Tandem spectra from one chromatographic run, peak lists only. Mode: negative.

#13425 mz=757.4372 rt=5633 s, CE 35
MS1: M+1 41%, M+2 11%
strong (>30%): 680.256 712.632
medium (5-30%): 429.101 447.515 451.531 486.448 522.275 545.746 610.240 614.538 625.564 670.139 679.166 698.190 740.091 753.993
weak (<5%): 668.120 690.232

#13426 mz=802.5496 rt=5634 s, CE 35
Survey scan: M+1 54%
strong (>30%): 742.591
medium (5-30%): 520.552 741.981 784.301
weak (<5%): 714.255 756.317 783.016

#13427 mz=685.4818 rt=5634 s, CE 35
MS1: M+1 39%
strong (>30%): 255.233 279.197 280.252
medium (5-30%): 256.221 423.278 668.062
weak (<5%): 361.130 424.389 447.485 568.402 626.003 642.400 654.041

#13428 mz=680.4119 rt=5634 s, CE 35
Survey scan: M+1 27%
strong (>30%): 211.121 212.196 249.204 250.235 429.215 447.287 448.209 636.062 661.620
medium (5-30%): 279.110 280.914 330.733 380.895 430.198 507.525 617.657 619.573 662.595

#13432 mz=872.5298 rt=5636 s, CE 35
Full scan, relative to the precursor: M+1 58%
strong (>30%): 812.415 826.359
weak (<5%): 829.136

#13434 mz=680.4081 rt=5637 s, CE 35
strong (>30%): 211.176 249.188 250.294 430.458 636.253 662.688
medium (5-30%): 212.135 279.094 331.043 415.296 416.304 429.143 447.340 448.251 486.406 605.916 633.712 661.660

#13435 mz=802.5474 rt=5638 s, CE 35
strong (>30%): 742.512
weak (<5%): 589.069

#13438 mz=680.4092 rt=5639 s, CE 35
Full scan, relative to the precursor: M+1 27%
strong (>30%): 211.030 212.215 429.207 430.395 447.264 448.299 619.662 635.944 661.719
medium (5-30%): 250.304 252.977 280.991 330.973 415.418 486.192 605.999 617.539 662.792

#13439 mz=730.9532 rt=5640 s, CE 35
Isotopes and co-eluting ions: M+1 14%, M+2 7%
strong (>30%): 281.135 331.151 381.084 431.240 531.100 646.635 687.753
medium (5-30%): 219.023 269.272 388.217 468.938 481.015 515.426 527.572 629.675 631.667 686.799 714.711

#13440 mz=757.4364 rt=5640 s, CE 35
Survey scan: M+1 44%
strong (>30%): 654.867 675.150 679.081 681.245 694.610 712.988 713.718 715.535 741.168
medium (5-30%): 291.302 561.030 566.918 655.468 671.539 683.412 717.907 723.677 742.081

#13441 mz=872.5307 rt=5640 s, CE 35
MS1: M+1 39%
strong (>30%): 812.415 826.360
weak (<5%): 482.753 564.286 628.673 741.051

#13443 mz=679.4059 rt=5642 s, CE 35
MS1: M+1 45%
strong (>30%): 211.187 249.154 429.225 447.316 635.073
medium (5-30%): 279.119 415.431 443.419 485.189 604.998 610.110 633.030 660.589 661.559
weak (<5%): 253.084 557.395 593.344 633.693

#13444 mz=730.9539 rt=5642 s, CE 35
strong (>30%): 331.040 369.257 381.004 431.207 481.132 530.624 581.240 684.336 685.534 712.235 713.353 715.249
medium (5-30%): 268.991 281.224 440.385 478.504 672.718 703.303

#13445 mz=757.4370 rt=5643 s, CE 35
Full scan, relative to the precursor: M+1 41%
strong (>30%): 681.166
medium (5-30%): 311.116 410.405 412.927 466.268 561.214 597.286 665.433 685.277 697.499 712.556 713.386 715.153 716.994 720.221 736.982 738.936 741.254

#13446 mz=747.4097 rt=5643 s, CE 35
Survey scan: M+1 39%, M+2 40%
strong (>30%): 281.288 417.173 509.137 510.506 679.391 685.669 703.935 709.686 729.157 729.783
medium (5-30%): 505.492 511.462 518.255 605.512 629.389 658.617 702.772 711.735

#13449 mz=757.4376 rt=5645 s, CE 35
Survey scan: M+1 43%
strong (>30%): 681.213
medium (5-30%): 452.494 479.126 531.749 640.267 643.441 655.018 667.380 674.986 679.166 685.488 699.828 704.097 712.555 713.622 715.457 723.012 741.315

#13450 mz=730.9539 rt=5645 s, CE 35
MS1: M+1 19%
strong (>30%): 218.808 269.156 281.179 331.016 563.292 672.315 684.355 712.382 715.520
medium (5-30%): 368.943 419.182 581.039 636.630 650.734 686.140 688.520 703.396 713.138

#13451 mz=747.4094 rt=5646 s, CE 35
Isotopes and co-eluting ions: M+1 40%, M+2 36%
strong (>30%): 255.243 281.261 679.350 685.480 729.685
medium (5-30%): 391.439 417.126 491.336 605.214 657.469 669.508 671.029 681.079 682.892 701.096 703.505 711.420 731.775

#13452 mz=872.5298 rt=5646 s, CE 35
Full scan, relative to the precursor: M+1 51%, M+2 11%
strong (>30%): 812.358 826.396
medium (5-30%): 828.314
weak (<5%): 752.220 761.315 813.013

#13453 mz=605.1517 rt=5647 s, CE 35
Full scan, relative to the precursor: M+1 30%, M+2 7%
strong (>30%): 269.042 270.035 474.215 546.183 564.198
medium (5-30%): 169.967 312.050 444.247 473.102 545.046 569.402 570.380 587.672 588.591
weak (<5%): 311.017 456.192 561.601

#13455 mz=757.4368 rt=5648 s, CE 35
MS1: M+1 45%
strong (>30%): 679.125
weak (<5%): 710.971

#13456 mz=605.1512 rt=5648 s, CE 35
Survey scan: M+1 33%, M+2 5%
strong (>30%): 269.165 563.185
medium (5-30%): 311.134 473.215 545.097
weak (<5%): 443.087 587.086

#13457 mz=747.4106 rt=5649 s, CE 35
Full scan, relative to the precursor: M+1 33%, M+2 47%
strong (>30%): 281.316 417.328 510.391 605.323 679.347 701.203 725.176
medium (5-30%): 256.311 509.215 511.377 603.145 613.292 657.139 685.219 702.804 703.704 728.885 729.517

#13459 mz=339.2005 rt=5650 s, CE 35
strong (>30%): 182.957 321.297
medium (5-30%): 184.024 198.037 275.303 277.328 294.749 295.357
weak (<5%): 211.238 253.239 271.323 279.253 323.312

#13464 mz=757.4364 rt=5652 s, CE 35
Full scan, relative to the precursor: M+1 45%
strong (>30%): 679.180
weak (<5%): 710.018

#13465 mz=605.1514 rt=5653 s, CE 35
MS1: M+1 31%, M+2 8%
strong (>30%): 269.039 473.163 563.251
medium (5-30%): 443.238 545.260
weak (<5%): 311.160

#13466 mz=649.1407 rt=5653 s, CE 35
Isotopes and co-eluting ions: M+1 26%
strong (>30%): 605.161
medium (5-30%): 587.706 591.326 603.318 604.481 605.777 612.658 630.564 631.561
weak (<5%): 201.095 337.060 401.040 489.509 528.548 536.663 555.334 561.459

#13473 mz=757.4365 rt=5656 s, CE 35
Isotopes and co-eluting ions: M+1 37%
strong (>30%): 679.224
medium (5-30%): 678.576 710.612
weak (<5%): 713.417 738.593

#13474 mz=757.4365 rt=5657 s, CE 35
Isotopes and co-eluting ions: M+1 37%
strong (>30%): 680.256
medium (5-30%): 547.083 592.153 690.510 700.267 711.629 712.564 740.882
weak (<5%): 249.160 292.889 365.112 424.273 529.326 600.216 628.595 698.719 703.084 714.986

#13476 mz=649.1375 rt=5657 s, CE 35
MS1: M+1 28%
strong (>30%): 605.161
medium (5-30%): 469.390 589.380 630.289 631.320
weak (<5%): 355.138 474.544 497.534 531.493 545.422 558.343 587.831 590.516 593.239 603.410 613.294 614.377 629.327

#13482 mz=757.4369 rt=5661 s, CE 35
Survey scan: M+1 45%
strong (>30%): 679.633 680.327 712.493
medium (5-30%): 449.349 520.512 590.113 675.058 711.264 713.377 714.505 739.691
weak (<5%): 250.153 428.523 447.077 448.223 693.111 726.364

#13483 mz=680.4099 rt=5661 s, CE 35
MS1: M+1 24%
strong (>30%): 211.102 212.240 249.312 430.289 447.121 448.170 636.223
medium (5-30%): 281.038 416.408 429.178 480.463 485.509 529.237 605.664 617.701 619.455 621.367 661.661

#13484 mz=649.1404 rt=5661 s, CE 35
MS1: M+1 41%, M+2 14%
strong (>30%): 605.278
medium (5-30%): 250.902 460.803 477.275 497.369 551.633 564.333 573.441 581.706 587.682 603.613 604.590 628.767 630.726 631.555
weak (<5%): 376.265 577.384 589.680

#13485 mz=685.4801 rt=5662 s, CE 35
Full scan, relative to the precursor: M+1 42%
strong (>30%): 255.286 279.204 280.271
medium (5-30%): 256.286 423.198
weak (<5%): 405.196 424.322 628.831 668.157

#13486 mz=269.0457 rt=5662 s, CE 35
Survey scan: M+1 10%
strong (>30%): 225.114 251.097
medium (5-30%): 149.002 150.945 181.094 185.095 197.059 201.235 209.229 223.983 226.073 227.135 241.101
weak (<5%): 83.002 183.121 184.002 195.170 207.230

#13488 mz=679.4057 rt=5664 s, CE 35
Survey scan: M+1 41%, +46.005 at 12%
strong (>30%): 211.164 249.241 429.298 447.270 635.082
medium (5-30%): 415.494 428.688 443.393 485.107 605.173 617.358 619.650 633.062 643.183 661.192
weak (<5%): 557.031 615.365

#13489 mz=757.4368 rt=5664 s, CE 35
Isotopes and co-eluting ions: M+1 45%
strong (>30%): 679.563 680.243 712.633
medium (5-30%): 445.350 448.062 494.133 627.678 671.897 693.803 696.009 699.774 711.770 714.597 720.396 727.011 740.275
weak (<5%): 428.415 472.321

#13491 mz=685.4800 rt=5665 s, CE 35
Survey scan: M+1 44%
strong (>30%): 255.212 279.273 280.251
medium (5-30%): 256.252 423.349 424.376 668.253
weak (<5%): 640.025 643.056 666.069

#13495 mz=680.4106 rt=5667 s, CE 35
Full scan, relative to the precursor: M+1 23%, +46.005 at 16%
strong (>30%): 211.128 212.132 249.287 250.270 429.390 447.089 448.185 636.031
medium (5-30%): 381.067 415.891 430.291 462.436 464.908 616.156 637.127 652.504 661.532 662.665

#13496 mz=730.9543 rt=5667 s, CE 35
strong (>30%): 281.090 712.363
medium (5-30%): 268.803 269.959 293.202 368.982 381.187 412.128 481.099 531.010 532.241 646.035 655.520 660.781 665.521 671.594 687.160 713.236

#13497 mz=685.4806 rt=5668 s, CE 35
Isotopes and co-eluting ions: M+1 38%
strong (>30%): 279.344 280.282
medium (5-30%): 255.270 256.237 423.466 424.318 625.530
weak (<5%): 555.160 668.258

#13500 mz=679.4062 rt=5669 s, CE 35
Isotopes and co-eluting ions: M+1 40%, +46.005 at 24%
strong (>30%): 211.209 249.189 429.219 447.219 635.192
medium (5-30%): 253.275 415.267 461.465 485.300 605.182 615.138 617.276 633.264 661.592
weak (<5%): 484.686 589.680 619.693 660.717

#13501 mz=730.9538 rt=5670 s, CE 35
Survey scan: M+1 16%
strong (>30%): 281.002 330.855 381.195 409.502 431.001 462.358 469.028 481.139 531.259 567.478 581.190 656.394 684.942 687.729 691.385 712.158 713.103 715.859

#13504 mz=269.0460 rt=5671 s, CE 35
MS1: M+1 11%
strong (>30%): 225.096 251.208
medium (5-30%): 149.124 150.989 181.209 183.017 185.203 196.932 201.112 209.175 223.226 226.166 227.173 250.128 253.001
weak (<5%): 117.024 158.961 207.084

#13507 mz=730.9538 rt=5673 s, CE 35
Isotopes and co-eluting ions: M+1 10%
strong (>30%): 268.860 281.004 319.054 330.999 381.189 419.299 508.287 531.184 580.857 684.783 687.821 698.546 713.788
medium (5-30%): 366.992 479.310 610.289 648.988 712.870

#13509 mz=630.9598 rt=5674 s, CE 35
strong (>30%): 279.269 281.009 563.176 583.803 584.632 585.306 587.490 611.202 613.143
medium (5-30%): 199.067 280.134 319.045 330.936 333.244 385.047 579.066 586.214 602.322

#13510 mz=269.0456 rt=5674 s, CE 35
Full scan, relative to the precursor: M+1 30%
strong (>30%): 225.178 251.264
medium (5-30%): 149.008 150.986 181.084 185.041 197.107 201.000 207.216 223.226 226.061 227.001
weak (<5%): 182.806 202.105 205.095 209.259 211.036 213.094

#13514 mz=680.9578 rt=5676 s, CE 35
strong (>30%): 211.176 212.221 249.184 250.208 429.334 430.314 447.181 448.359
medium (5-30%): 235.220 416.412 469.342 486.210 531.078 634.145 634.793 636.150 662.481 663.429

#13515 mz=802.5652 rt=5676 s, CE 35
strong (>30%): 742.413
medium (5-30%): 506.496 743.165 771.643
weak (<5%): 631.459 784.526

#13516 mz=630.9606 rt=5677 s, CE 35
strong (>30%): 279.312 280.830 476.218 563.230 612.660
medium (5-30%): 381.059 431.127 481.075 514.459 573.707 583.901 585.349 587.232 594.298 595.408 596.118 598.340 613.557

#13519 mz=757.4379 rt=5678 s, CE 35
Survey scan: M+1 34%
strong (>30%): 521.229 640.711 679.284 710.591 740.031
medium (5-30%): 361.432 375.015 426.185 427.398 555.412 594.888 657.622 691.426 692.948 701.687 716.969 737.129 739.277

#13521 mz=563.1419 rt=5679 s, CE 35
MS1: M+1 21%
strong (>30%): 269.018
medium (5-30%): 431.170
weak (<5%): 413.112 443.285 519.563 545.523

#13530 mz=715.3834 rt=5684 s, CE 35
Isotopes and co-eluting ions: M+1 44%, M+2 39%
strong (>30%): 461.447 679.166 699.600
medium (5-30%): 211.256 447.330 669.020 696.872 697.586
weak (<5%): 460.049 467.169 485.098 657.460

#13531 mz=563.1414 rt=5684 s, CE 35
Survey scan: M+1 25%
strong (>30%): 269.160
medium (5-30%): 431.329
weak (<5%): 311.178 519.575 545.167

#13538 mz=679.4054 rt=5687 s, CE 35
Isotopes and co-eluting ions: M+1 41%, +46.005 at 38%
strong (>30%): 211.180 212.183 213.184 249.263 250.227 416.381 429.118 430.285 448.371
medium (5-30%): 254.157 431.361 447.298 449.341 486.346 487.207 637.067 662.663 663.662

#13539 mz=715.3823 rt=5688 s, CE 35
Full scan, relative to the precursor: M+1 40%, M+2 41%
strong (>30%): 461.488 679.170 699.709
medium (5-30%): 211.264 249.235 429.297 447.327 669.182 696.569 697.398
weak (<5%): 309.343 460.806 617.630 671.341

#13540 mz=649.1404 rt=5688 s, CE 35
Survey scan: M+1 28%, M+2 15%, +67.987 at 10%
strong (>30%): 605.261
medium (5-30%): 479.240 557.462 587.449 589.576 594.426 630.634 631.582 633.462
weak (<5%): 321.821 419.323 449.484 559.917 593.468 595.416 603.388 613.354

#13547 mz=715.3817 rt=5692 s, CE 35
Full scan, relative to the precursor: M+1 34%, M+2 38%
strong (>30%): 679.253 699.576
medium (5-30%): 211.011 447.266 461.430 697.278
weak (<5%): 429.254 669.666

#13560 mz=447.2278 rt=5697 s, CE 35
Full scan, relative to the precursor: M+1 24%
strong (>30%): 211.213 279.245
medium (5-30%): 253.118
weak (<5%): 183.124

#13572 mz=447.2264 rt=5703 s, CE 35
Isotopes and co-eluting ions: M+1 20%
strong (>30%): 211.167 279.309
medium (5-30%): 253.093
weak (<5%): 183.081

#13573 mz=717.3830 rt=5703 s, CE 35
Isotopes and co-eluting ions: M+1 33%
strong (>30%): 679.138 681.275 700.596
medium (5-30%): 211.246 431.278 447.431 448.474 462.005 467.114 571.442 649.306 670.528 673.169 680.278 698.603 699.820 701.648
weak (<5%): 249.314

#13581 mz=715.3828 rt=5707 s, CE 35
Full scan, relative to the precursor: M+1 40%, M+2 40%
strong (>30%): 679.447 680.315 699.570 700.678
medium (5-30%): 211.165 429.264 430.196 461.422 462.537 697.106
weak (<5%): 212.168 448.290 507.616 684.667

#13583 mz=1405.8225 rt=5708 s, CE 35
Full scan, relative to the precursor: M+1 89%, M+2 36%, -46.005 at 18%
strong (>30%): 1385.844
medium (5-30%): 843.767 1074.557 1154.660 1173.975 1193.540 1365.640 1386.632

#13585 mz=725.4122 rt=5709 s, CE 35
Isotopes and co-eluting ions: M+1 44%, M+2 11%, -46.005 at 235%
strong (>30%): 680.279
medium (5-30%): 679.557 708.289
weak (<5%): 212.208 249.117 441.236 447.942 519.944 639.440 650.413 658.129 682.896 722.143

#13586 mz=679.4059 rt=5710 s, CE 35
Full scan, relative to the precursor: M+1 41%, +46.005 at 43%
strong (>30%): 211.069 212.168 249.223 251.294 429.209 430.262 431.315 449.285
medium (5-30%): 281.080 415.393 416.398 417.456 445.471 447.313 448.230 621.459 662.491 663.386

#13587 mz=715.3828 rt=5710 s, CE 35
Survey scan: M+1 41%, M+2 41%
strong (>30%): 679.183 700.607
medium (5-30%): 211.178 249.124 429.302 447.237 461.369 462.407 673.444 680.170 681.131 696.937 698.286 699.298 701.586
weak (<5%): 382.151 449.066 463.367

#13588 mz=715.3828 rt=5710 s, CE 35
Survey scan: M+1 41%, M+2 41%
strong (>30%): 461.481 679.184 680.218 699.552 700.732
medium (5-30%): 211.056 447.242 448.244 462.349
weak (<5%): 249.299 430.265 669.890

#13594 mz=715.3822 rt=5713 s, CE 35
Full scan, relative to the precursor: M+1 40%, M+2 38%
strong (>30%): 679.150
medium (5-30%): 211.206 249.134 429.245 447.247 461.441 699.650

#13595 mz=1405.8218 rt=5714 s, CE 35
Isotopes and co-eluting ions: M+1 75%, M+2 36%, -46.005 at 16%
strong (>30%): 1385.769
medium (5-30%): 843.885 883.189 1074.169 1194.233 1367.327 1386.442

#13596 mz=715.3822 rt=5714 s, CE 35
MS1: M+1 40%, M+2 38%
strong (>30%): 679.330 680.166 699.582
medium (5-30%): 211.207 429.400 448.239 461.450 462.243 700.593
weak (<5%): 447.355 572.261

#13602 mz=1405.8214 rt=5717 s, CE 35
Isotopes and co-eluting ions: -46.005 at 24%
strong (>30%): 1385.551
medium (5-30%): 712.721 844.056 919.173

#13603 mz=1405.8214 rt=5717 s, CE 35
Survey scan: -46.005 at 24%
strong (>30%): 944.166 1044.146 1094.040 1385.889 1386.886
medium (5-30%): 1365.877 1366.585

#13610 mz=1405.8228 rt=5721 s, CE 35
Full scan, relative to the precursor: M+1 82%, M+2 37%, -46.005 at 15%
strong (>30%): 1385.999 1386.845
medium (5-30%): 844.850 1215.194

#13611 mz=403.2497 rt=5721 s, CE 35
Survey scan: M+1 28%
strong (>30%): 359.282
medium (5-30%): 245.308 289.217 385.181
weak (<5%): 328.253 387.407

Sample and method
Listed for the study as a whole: Petroselinum crispum, blank sample
Mass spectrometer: LTQ-FT (Thermo Fisher Scientific)
Sample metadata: tissue: shoot; organism: Petroselinum crispum; cultivar: Paramount; treatment: greenhouse grown
Dataset: LC-MS analysis of parsley
Repository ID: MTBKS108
